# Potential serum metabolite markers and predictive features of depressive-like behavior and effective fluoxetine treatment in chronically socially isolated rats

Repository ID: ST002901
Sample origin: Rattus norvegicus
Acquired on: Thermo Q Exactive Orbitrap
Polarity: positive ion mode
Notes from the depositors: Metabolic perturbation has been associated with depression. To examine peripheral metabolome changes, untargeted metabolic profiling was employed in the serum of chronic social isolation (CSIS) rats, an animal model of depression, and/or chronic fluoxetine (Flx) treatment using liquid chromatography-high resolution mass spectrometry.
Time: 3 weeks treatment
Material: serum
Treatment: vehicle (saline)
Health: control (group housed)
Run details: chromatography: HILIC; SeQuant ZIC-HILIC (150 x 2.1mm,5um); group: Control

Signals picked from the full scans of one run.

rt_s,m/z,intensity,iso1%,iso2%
677,105.0358,2.4e5,-,-
677,80.9477,2.3e5,-,-
677,860.8578,2.3e5,-,-
677,64.0019,1.7e5,-,-
677,133.0000,1.6e5,-,-
677,64.0071,1.2e5,-,-
680,106.0392,1.5e6,6,-
680,775.9144,1.4e6,-,-
680,133.0063,1.1e6,13,-
680,94.0619,1.0e6,-,-
680,131.0814,7.8e5,-,-
680,74.0599,7.8e5,-,-
680,158.9569,6.5e5,-,-
680,102.0548,5.8e5,-,-
680,739.3879,4.7e5,-,-
680,705.3946,3.9e5,-,-
680,314.0192,3.4e5,-,-
680,125.0759,3.0e5,-,-
680,121.0687,3.0e5,-,-
680,826.8607,2.9e5,-,-
680,653.9562,2.3e5,-,-
680,226.9696,2.2e5,-,-
680,894.3503,2.2e5,-,-
680,90.9813,1.9e5,-,-
680,132.9869,1.6e5,-,-
680,162.0499,1.3e5,-,-
680,82.9447,8.4e4,-,-
684,62.9865,1.3e6,-,-
684,270.9770,1.3e6,-,-
684,105.0459,1.2e6,-,-
684,158.9708,4.7e5,-,-
684,105.0470,4.7e5,-,-
684,430.8821,4.1e5,-,-
684,82.0262,4.1e5,-,-
684,406.9519,3.5e5,-,-
684,64.0099,3.4e5,-,-
684,64.0024,3.3e5,-,-
684,338.9641,2.6e5,-,-
684,744.3656,2.6e5,-,-
684,90.7300,2.3e5,-,-
684,160.0341,2.0e5,-,-
684,202.9899,1.7e5,-,-
684,226.9122,1.6e5,-,-
684,812.8535,1.5e5,-,-
684,141.7201,1.2e5,-,-
684,149.0182,1.2e5,-,-
684,229.9584,1.1e5,-,-
687,716.8773,1.7e6,-,-
687,114.0660,1.6e6,-,-
687,600.8810,1.6e6,-,-
687,784.8642,1.4e6,12,-
687,177.0744,1.3e6,-,-
687,222.0458,1.3e6,-,-
687,852.8514,9.9e5,16,-
687,805.3439,9.8e5,-,-
687,709.8699,8.7e5,-,-
687,777.8569,8.6e5,-,-
687,355.0459,8.2e5,-,-
687,296.9423,7.8e5,-,-
687,771.3505,7.5e5,-,-
687,641.8824,7.3e5,-,-
687,737.3578,6.8e5,58,-
687,635.3761,6.2e5,-,-
687,78.0945,5.1e5,-,-
687,601.3830,4.6e5,-,-
687,607.8889,4.1e5,-,-
687,85.6487,3.6e5,-,-
687,226.9328,3.4e5,-,-
687,242.0750,2.9e5,-,-
687,93.2026,2.5e5,-,-
687,131.9976,2.4e5,-,-
687,458.9443,2.2e5,-,-
687,107.7267,1.8e5,-,-
687,105.0308,1.6e5,-,-
687,718.8810,1.0e5,-,-
690,144.1017,1.5e6,-,-
690,703.3634,7.0e5,-,-
690,845.8433,5.6e5,-,-
690,573.8946,3.1e5,-,-
690,90.9722,2.9e5,-,-
690,105.0363,2.5e5,-,-
690,567.3888,2.1e5,-,-
690,107.0488,1.5e5,-,-
690,594.9176,1.1e5,-,-
690,226.9161,1.1e5,-,-
693,62.9865,1.5e6,-,-
693,811.8505,8.3e5,-,-
693,743.8630,7.2e5,-,-
693,873.3307,7.1e5,-,-
693,675.8759,6.3e5,-,-
693,879.8371,5.0e5,-,-
693,532.8940,4.5e5,-,-
693,173.0782,4.3e5,-,-
693,610.9128,2.9e5,-,-
693,542.9264,2.8e5,-,-
693,294.9249,2.5e5,-,-
693,778.3583,2.4e5,-,-
693,132.0084,2.1e5,-,-
693,105.0540,2.1e5,-,-
693,812.3512,2.0e5,-,-
693,678.8999,1.8e5,-,-
693,226.9893,1.8e5,-,-
693,124.7235,1.3e5,-,-
693,526.9316,1.3e5,-,-
697,153.9906,1.5e6,-,-
697,140.0679,1.0e6,-,-
697,110.0268,7.4e5,-,-
697,839.3376,6.8e5,-,-
697,669.3696,6.5e5,-,-
697,64.0183,6.5e5,-,-
697,240.0782,5.7e5,-,-
697,64.0213,3.7e5,-,-
697,217.1042,3.4e5,-,-
697,717.8804,2.7e5,-,-
697,710.3711,2.5e5,-,-
697,178.0446,2.4e5,-,-
697,518.3206,2.2e5,-,-
697,160.0754,2.1e5,-,-
697,225.0866,1.3e5,-,-
697,265.1110,1.2e5,-,-
697,433.9205,1.0e5,-,-
697,372.8805,8.3e4,-,-
700,662.9026,1.5e5,-,-
700,64.0020,1.1e5,-,-
703,260.0111,1.4e6,-,-
703,825.8910,1.4e6,-,-
703,220.0197,1.0e6,-,-
703,198.0378,9.1e5,-,-
703,151.0476,7.1e5,-,-
703,154.0739,5.4e5,-,-
703,149.0635,5.1e5,-,-
703,296.0084,2.1e5,-,-
703,798.8730,2.0e5,-,-
703,730.8869,2.0e5,-,-
703,284.9095,6.3e4,-,-
706,309.0037,1.4e6,-,-
706,219.0973,6.7e5,-,-
706,365.1048,3.9e5,-,-
706,241.0793,3.4e5,-,-
706,83.0522,6.0e4,-,-
710,66.0339,1.8e5,-,-
710,556.8592,1.2e5,-,-
713,74.0963,1.2e6,-,-
713,123.0853,6.0e5,-,-
713,885.9412,5.7e5,75,-
713,874.9497,5.5e5,86,-
713,863.9586,4.1e5,85,-
713,852.9669,2.6e5,132,-
713,181.0080,1.7e5,-,-
713,304.8934,1.2e5,-,-
713,241.0290,7.3e4,-,-
716,84.0442,1.7e6,-,-
716,274.0591,5.2e5,-,-
716,186.1057,4.2e5,-,-
716,191.1023,3.9e5,-,-
716,235.0661,3.5e5,-,-
716,213.0842,3.4e5,-,-
716,83.0688,6.8e4,-,-
719,170.0613,1.6e6,-,-
719,147.0702,1.4e6,-,-
719,101.0708,1.4e6,-,-
719,152.0315,1.2e6,-,-
719,147.0812,1.0e6,-,-
719,130.0448,1.0e6,-,-
719,130.0539,7.9e5,-,-
719,192.0371,6.5e5,-,-
719,255.9773,5.1e5,-,-
719,83.0403,5.3e4,-,-
719,83.0486,4.8e4,-,-
719,82.0526,4.4e4,-,-
723,79.0429,1.2e6,-,-
723,148.0733,1.1e6,-,-
723,102.0548,7.3e5,-,-
723,132.0538,6.2e5,-,-
723,104.1068,6.0e5,-,-
723,131.0467,4.5e5,-,-
723,85.0476,4.4e5,-,-
723,80.0494,2.2e5,-,-
723,125.0708,1.9e5,-,-
723,304.1495,1.8e5,-,-
723,242.0216,1.5e5,-,-
723,124.0999,1.1e5,-,-
723,107.0602,9.7e4,-,-
723,127.0121,9.2e4,-,-
723,60.0810,6.6e4,-,-
723,240.1055,6.3e4,-,-
723,197.0892,6.0e4,-,-
723,133.0316,4.7e4,-,-
723,115.0694,4.5e4,-,-
723,332.0942,3.7e4,-,-
726,149.0264,1.1e6,-,-
726,221.1103,6.9e5,15,-
726,72.0807,4.9e5,-,-
726,83.0578,3.8e5,-,-
726,168.0487,3.7e5,-,-
726,113.1071,3.5e5,-,-
726,139.1189,1.7e5,-,-
726,239.0133,1.6e5,-,-
726,209.0538,1.3e5,-,-
726,546.3520,1.1e5,-,-
